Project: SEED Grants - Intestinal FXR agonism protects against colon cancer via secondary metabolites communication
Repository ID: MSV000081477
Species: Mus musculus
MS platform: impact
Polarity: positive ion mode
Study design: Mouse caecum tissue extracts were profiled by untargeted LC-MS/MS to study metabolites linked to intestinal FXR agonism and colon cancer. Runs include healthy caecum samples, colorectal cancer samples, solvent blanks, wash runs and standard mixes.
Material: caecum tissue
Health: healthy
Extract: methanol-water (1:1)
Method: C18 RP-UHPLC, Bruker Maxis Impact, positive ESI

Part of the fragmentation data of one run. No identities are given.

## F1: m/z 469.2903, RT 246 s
m/z (Th): 469.290,183.101,123.055,141.066,422.302,451.277,467.277,110.071,156.076,423.299,124.059,466.294,146.100,420.283,293.219,452.287,297.182,116.073,95.060,182.098,184.103,301.215,424.311,95.085,369.195,143.087,340.226,377.170,157.104,142.073,199.186,139.048,121.102,120.086,131.084,450.270
Rel. Int.: 100,78,46,36,29,25,24,21,18,13,11,11,9,9,8,8,8,7,7,7,7,6,5,5,5,5,5,5,5,5,5,5,4,4,4,4

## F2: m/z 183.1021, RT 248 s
m/z (Th): 183.102,181.086,166.074,167.075,180.082,165.069,168.081,169.063,153.062,94.062,152.062,128.067,141.064,143.068,169.088,116.053,90.040,181.063,98.987,144.076,155.072,170.079,157.088,138.113,140.061,164.070,146.080,145.065,106.063
Rel. Int.: 100,62,48,16,14,10,8,8,7,6,6,4,4,4,4,4,4,3,3,3,3,3,3,3,3,3,3,3,3

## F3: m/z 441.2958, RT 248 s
m/z (Th): 423.282,258.170,375.266,405.276,441.297,393.274,359.271,387.260,267.175,251.177,377.276,130.086,376.271,369.247,237.159,407.294,424.287,158.082,406.278,293.214,378.286,285.126,221.166,121.104,308.203,159.111,347.273,183.106,361.282,357.252,177.058,254.178,119.084,388.261,310.176,145.035
Rel. Int.: 100,57,41,40,39,39,38,36,34,33,33,31,20,19,19,18,17,16,16,16,14,14,13,13,12,12,12,12,11,11,11,11,11,11,11,11

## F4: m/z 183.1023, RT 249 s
m/z (Th): 183.103,166.076,181.086,168.079,167.076,142.072,165.072,157.085,180.084,140.061,169.060,130.067,144.078,180.111,141.069,113.968,168.052,137.017,155.087,129.062,116.055
Rel. Int.: 100,72,51,29,21,14,11,10,9,8,7,7,7,7,7,6,5,5,5,4,4

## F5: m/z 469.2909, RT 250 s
m/z (Th): 469.290,183.102,123.055,141.065,451.278,466.289,467.282,453.293,156.077,110.071,420.285,422.300,452.283,211.134,182.095,421.289,423.305,449.266,125.096,124.057,450.300
Rel. Int.: 100,51,33,25,18,17,8,8,7,7,6,6,5,5,5,3,3,2,2,2,2

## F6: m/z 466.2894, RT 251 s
m/z (Th): 466.290,123.055,420.284,141.067,156.076,110.072,451.281,422.299,137.043,139.049,133.101,421.287,175.115,211.126,157.122,183.106,121.042,145.105,159.118,211.184,161.132,240.173,120.080,239.172,182.096,95.061,150.074,121.099,125.096,449.285,464.306,352.208,346.111,333.204,423.299,424.308
Rel. Int.: 100,53,41,39,34,27,20,18,11,9,9,8,7,6,6,5,5,4,4,4,4,4,4,4,4,4,4,3,3,3,3,3,3,3,3,3

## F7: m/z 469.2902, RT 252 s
m/z (Th): 183.102,469.289,123.055,141.065,184.106,451.277,182.094,453.291,110.073
Rel. Int.: 100,60,21,19,11,10,7,5,4

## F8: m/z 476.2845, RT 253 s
m/z (Th): 190.070,126.056,183.102,172.060,144.064,191.075,184.107
Rel. Int.: 100,25,18,17,16,10,5

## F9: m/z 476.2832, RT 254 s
m/z (Th): 183.102,184.106,190.071,126.055,144.065,172.060,185.110
Rel. Int.: 100,57,52,14,11,10,8

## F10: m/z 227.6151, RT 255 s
m/z (Th): 183.104,166.075,184.107,181.087,199.074,167.082,182.092,165.068,144.039,170.080,146.060,92.063,168.928,120.084,116.061,190.073,148.092,107.088,159.055,162.042,169.025,191.138
Rel. Int.: 100,31,25,23,18,13,12,12,10,7,6,5,5,5,5,5,5,4,4,4,4,4

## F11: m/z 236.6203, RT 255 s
m/z (Th): 183.103,184.106,166.076,199.073,172.039,182.096,181.086,167.080,144.044
Rel. Int.: 100,21,17,13,10,10,8,7,6

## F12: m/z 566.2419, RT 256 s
m/z (Th): 211.134,277.070,212.137,197.118,195.101,420.289,278.078,210.125,196.110
Rel. Int.: 100,22,19,9,7,7,7,6,5

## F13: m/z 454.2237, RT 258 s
m/z (Th): 452.310,123.054,406.308,110.073,156.077,141.067,183.102,407.303,435.291,124.061,451.279,171.115,391.268,97.101,199.182,437.305,408.310,147.120,139.053,262.092,182.097,111.077,159.115,119.086,265.192,95.063,161.094,145.104,337.242,115.087,199.153,435.331,112.087,268.129,289.068,398.304
Rel. Int.: 100,46,42,40,39,37,25,18,16,14,14,10,9,9,8,8,8,8,7,7,7,7,7,7,7,7,6,6,6,6,6,6,6,6,6,6

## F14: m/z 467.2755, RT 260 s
m/z (Th): 467.274,183.102,139.050,449.265,137.046,211.134,123.057,121.040,125.096,249.157,153.043,451.280,450.262,147.116,141.066,105.071,293.211,133.101,212.136,319.249,140.053,175.112,431.250,139.111,182.096,465.260,136.085,157.123,255.175,465.302,337.246,149.130,173.125,239.137,176.110,143.099
Rel. Int.: 100,62,61,28,25,23,22,17,16,14,12,11,10,10,10,9,8,8,8,8,7,7,7,7,7,7,7,7,7,6,6,5,5,5,5,5

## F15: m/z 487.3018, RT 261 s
m/z (Th): 155.081,293.210,441.296,139.112,197.117,201.088,151.112,487.307,183.104,211.135,423.286,193.126,294.215,147.117,135.118,116.072,275.200,173.124,155.105,177.126,442.301,187.149,219.138,119.087,159.118,233.156,424.285,165.125,309.181,470.279,311.226,211.100,107.085,247.202,181.087,407.287
Rel. Int.: 100,100,91,75,72,63,58,49,43,41,37,36,27,23,23,20,18,18,17,17,16,16,16,15,15,14,13,13,13,13,13,12,12,11,11,11

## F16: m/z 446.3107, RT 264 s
m/z (Th): 160.096,114.092,130.086,129.103,444.346,429.251,161.100,132.101,425.337,211.134,86.099,443.350,84.080,193.122,446.313,125.093,137.047,256.189,428.336,196.170,240.199,121.102,271.236,326.235,429.336,260.185,107.087,136.062,227.178,139.113,428.298,238.176,147.112,214.178,105.074,149.129
Rel. Int.: 100,76,24,15,14,13,12,11,11,9,9,9,8,8,8,8,7,7,6,6,6,5,5,5,5,5,5,5,5,5,4,4,4,4,4,4

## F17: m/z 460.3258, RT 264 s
m/z (Th): 174.113,128.107,197.119,198.188,211.097,146.119,175.114,270.199,358.220,137.050,344.269,130.064,293.211,316.211,171.121,458.287,328.211,140.139,116.073,239.183,199.191,183.119,282.207,211.125,265.116,181.129,274.209,345.206,136.072,282.188,422.288,210.160,133.103,161.135,286.197,458.320
Rel. Int.: 100,67,27,22,22,16,13,12,9,9,9,8,8,7,7,7,7,7,7,7,6,6,6,6,6,6,6,6,5,5,5,5,5,5,5,5

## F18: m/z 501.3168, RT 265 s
m/z (Th): 169.096,455.308,211.133,501.317,215.102,193.123,197.119,293.211,84.083,251.175,212.139,294.215,275.202,198.122,437.306,456.314,421.307,147.118,159.115,175.111,297.182,483.306,139.112,185.133,128.070,133.102,170.102,223.135,157.101,339.229,95.050,151.086,216.106,177.128,272.124,225.108
Rel. Int.: 100,72,67,56,53,51,42,31,20,15,13,13,11,11,11,11,10,10,10,9,9,9,9,8,8,8,8,7,7,7,7,6,6,6,6,6

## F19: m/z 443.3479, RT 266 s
m/z (Th): 301.211,130.087,160.097,425.333,293.209,256.192,114.091,271.236,302.212,84.082,257.195,131.083,424.290,95.087,151.111,145.099,240.157,426.276,229.098,159.089,306.198,443.347,398.323,386.248,335.233,173.124,272.243,147.115,133.101,154.155,305.162,116.069,207.138,216.137,205.159,210.219
Rel. Int.: 100,41,36,23,22,22,22,21,20,19,19,16,16,15,14,13,13,12,12,12,12,11,11,11,11,10,10,10,10,9,9,9,9,8,8,8

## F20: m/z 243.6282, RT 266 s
m/z (Th): 183.102,197.118,184.105,182.095,198.122,166.077
Rel. Int.: 100,37,19,14,13,5

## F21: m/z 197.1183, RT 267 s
m/z (Th): 197.118,182.095,155.083,181.088,154.076,156.085,195.105,193.092,153.066,168.088,166.074,152.068,92.064,91.047,183.102,100.992,115.057,184.996,178.062,108.053,135.040,180.081,142.156
Rel. Int.: 100,83,62,40,23,13,12,8,8,7,7,6,6,5,5,5,4,4,4,4,4,4,3

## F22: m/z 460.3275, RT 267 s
m/z (Th): 174.112,128.107,197.118,293.214,211.132,270.212,460.330,171.114,316.208,210.147,133.100,252.195,154.124,328.208,146.121,175.119,457.323,198.186,158.125,139.107,274.202,275.202,118.050,174.079,210.183,193.121
Rel. Int.: 100,76,19,15,12,10,9,8,7,7,7,6,6,6,6,6,5,5,5,5,5,5,4,4,4,4

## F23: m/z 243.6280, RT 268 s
m/z (Th): 183.102,197.118,182.095,184.107,198.123,166.078
Rel. Int.: 100,28,16,12,8,7

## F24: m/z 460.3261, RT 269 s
m/z (Th): 174.111,128.106,270.209,211.137,211.099,293.212,146.119,197.117,460.332,188.147,186.112,198.183,154.159,151.110,159.123,256.193,112.110,294.203,457.322,282.205,257.102,274.199,396.306,252.190,175.113,275.201,139.110,210.186,201.166,183.100,174.143,158.114,328.200,442.319,394.278,145.100
Rel. Int.: 100,56,33,19,14,14,13,13,12,9,9,8,7,7,6,6,6,6,6,6,5,5,5,5,5,5,5,5,5,5,5,5,5,5,4,4

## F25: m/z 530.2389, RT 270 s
m/z (Th): 225.113,183.103,226.117,409.180,184.088,527.297,528.299,224.106
Rel. Int.: 100,23,13,12,11,7,5,4

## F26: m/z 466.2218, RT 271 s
m/z (Th): 197.118,183.103,137.045,198.121,139.049,211.134,153.041,109.102,275.204
Rel. Int.: 100,31,19,15,12,6,5,4,4

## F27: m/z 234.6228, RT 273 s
m/z (Th): 183.104,197.119,182.094,172.040,196.109,198.122,184.105,166.078,167.081,168.082,200.104,155.076,159.068,117.068,129.062,116.052,146.056,131.071,190.970,181.086,91.047,105.087,148.100,152.069,208.096,174.083,197.161,144.104,169.087,217.092,98.976,141.057,203.145,81.065,188.040,173.949
Rel. Int.: 100,68,32,25,18,18,17,13,10,9,9,9,8,8,8,7,7,6,6,6,6,5,5,5,5,5,5,5,5,5,5,5,4,4,4,4

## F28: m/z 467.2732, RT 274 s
m/z (Th): 137.047,197.119,139.048,153.040,211.132,177.127,467.273,133.064,119.085,465.282,465.313,157.106,293.213,183.104,134.111,317.216,130.063,162.051,178.130,295.227,140.072,147.114,205.119,233.084,275.154,271.204,97.056,449.269,199.152,217.161,350.211,327.210,283.234,276.149,138.052,181.092
Rel. Int.: 100,65,59,45,39,29,25,24,22,20,17,16,16,16,15,14,13,13,13,13,13,12,12,11,11,11,11,11,11,11,10,10,10,10,10,10

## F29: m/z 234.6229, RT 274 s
m/z (Th): 183.103,197.117,182.094,144.045,181.084,184.106,200.104,172.041,116.053,180.076,117.068,198.122,108.077,160.075,165.080,91.041,156.090,170.071,146.058,138.081,92.046,154.089,156.044,196.115,145.047,120.998,139.044,128.061,224.105,167.087,193.010,77.041
Rel. Int.: 100,64,20,15,15,13,12,10,8,8,7,7,6,6,6,5,5,5,5,5,5,5,5,5,4,4,4,4,4,4,4,4

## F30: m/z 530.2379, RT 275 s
m/z (Th): 225.113,183.103,226.114,184.089,197.116,240.120,224.108,527.302,120.079,241.108,272.126,511.299
Rel. Int.: 100,24,22,16,10,8,7,6,6,6,4,4

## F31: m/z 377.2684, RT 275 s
m/z (Th): 359.233,331.239,360.235,133.107,136.079,341.250,313.226,173.138,159.114,119.084,107.100,262.084,120.082,357.220,221.167,202.144,134.107,233.163,192.093,105.070,197.113,215.139,146.093,160.121,145.098,138.035,300.203,115.057,238.131,144.101,165.065,195.027,199.149,342.249,361.277,339.194
Rel. Int.: 100,53,28,22,21,19,17,17,16,14,13,12,12,12,11,11,11,11,11,10,10,10,10,10,10,10,10,9,9,9,9,9,9,9,9,8

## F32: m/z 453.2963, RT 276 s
m/z (Th): 453.296,123.055,141.066,451.278,435.283,110.071,156.077,406.307,433.263,295.222,408.320,173.132,111.076,436.292,95.083,95.061,165.125,147.115,137.064,123.077,119.084,142.073,107.083,123.107,121.063,389.274,130.088,407.296,434.276,277.219,321.176,139.111,97.102,131.087,290.211,417.273
Rel. Int.: 100,51,48,45,36,25,24,19,10,8,7,7,7,6,6,5,5,5,5,5,5,5,4,4,4,4,4,4,4,4,4,3,3,3,3,3

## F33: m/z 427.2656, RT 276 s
m/z (Th): 427.266,318.275,355.264,242.176,319.283,269.182,115.088,147.118,154.156,170.150,337.241,200.164,409.301,425.247,278.214,410.262,239.184,407.387,198.149,95.049,251.174,153.132,256.132,244.178,409.256,224.166,369.094,373.264,157.099,133.090,183.107,113.021,107.049,213.161,294.211,208.131
Rel. Int.: 100,14,9,9,8,8,7,6,5,5,5,5,5,5,4,4,4,4,4,4,4,4,4,3,3,3,3,3,3,3,3,3,3,3,3,3

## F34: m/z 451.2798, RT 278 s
m/z (Th): 451.278,123.055,141.066,448.303,433.267,137.045,449.311,434.270,110.072,193.121,139.110,121.101,105.076,139.048,151.111,131.086,97.101,175.109,435.279,124.060,142.067,449.255,121.040,97.065,202.167,100.075,173.137,125.091,158.087,213.166,199.150,238.146,212.131,146.061,300.079,147.116
Rel. Int.: 100,46,35,28,25,22,12,8,6,5,4,4,4,4,4,4,3,3,3,3,3,3,3,3,3,3,3,3,3,3,2,2,2,2,2,2

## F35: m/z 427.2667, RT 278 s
m/z (Th): 427.267,318.275,355.259,147.117,302.195,319.282,105.072,140.141,409.249,425.255,154.161,159.117,221.147,390.294,285.079,320.288,410.224,221.091,133.067,212.129,280.151,313.218,315.113,173.126,140.071,175.145,293.203,161.132,191.145,371.209,387.201,153.008,155.083,215.172,269.185,308.090
Rel. Int.: 100,17,13,10,8,8,7,5,5,5,5,5,5,5,4,4,4,4,4,4,4,4,4,4,3,3,3,3,3,3,3,3,3,3,3,3

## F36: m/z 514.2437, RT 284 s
m/z (Th): 225.113,183.103,226.115,184.086,224.106,184.105
Rel. Int.: 100,32,15,7,6,5

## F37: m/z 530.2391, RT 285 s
m/z (Th): 225.112,183.102,226.116,184.087,197.119,224.106
Rel. Int.: 100,25,14,10,7,7

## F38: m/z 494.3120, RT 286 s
m/z (Th): 211.133,208.095,162.091,197.118,225.113,232.171,304.190,183.104,144.080,210.127,211.098,210.095,198.123,276.175,139.112,91.055,120.084,293.214,166.086
Rel. Int.: 100,61,36,21,11,9,9,7,6,6,6,6,5,5,5,5,5,5,5

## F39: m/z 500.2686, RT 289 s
m/z (Th): 211.135,197.120,212.139,500.268,210.129
Rel. Int.: 100,17,15,7,6

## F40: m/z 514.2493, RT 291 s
m/z (Th): 225.115,183.104,226.118,184.089,224.108
Rel. Int.: 100,25,14,10,6
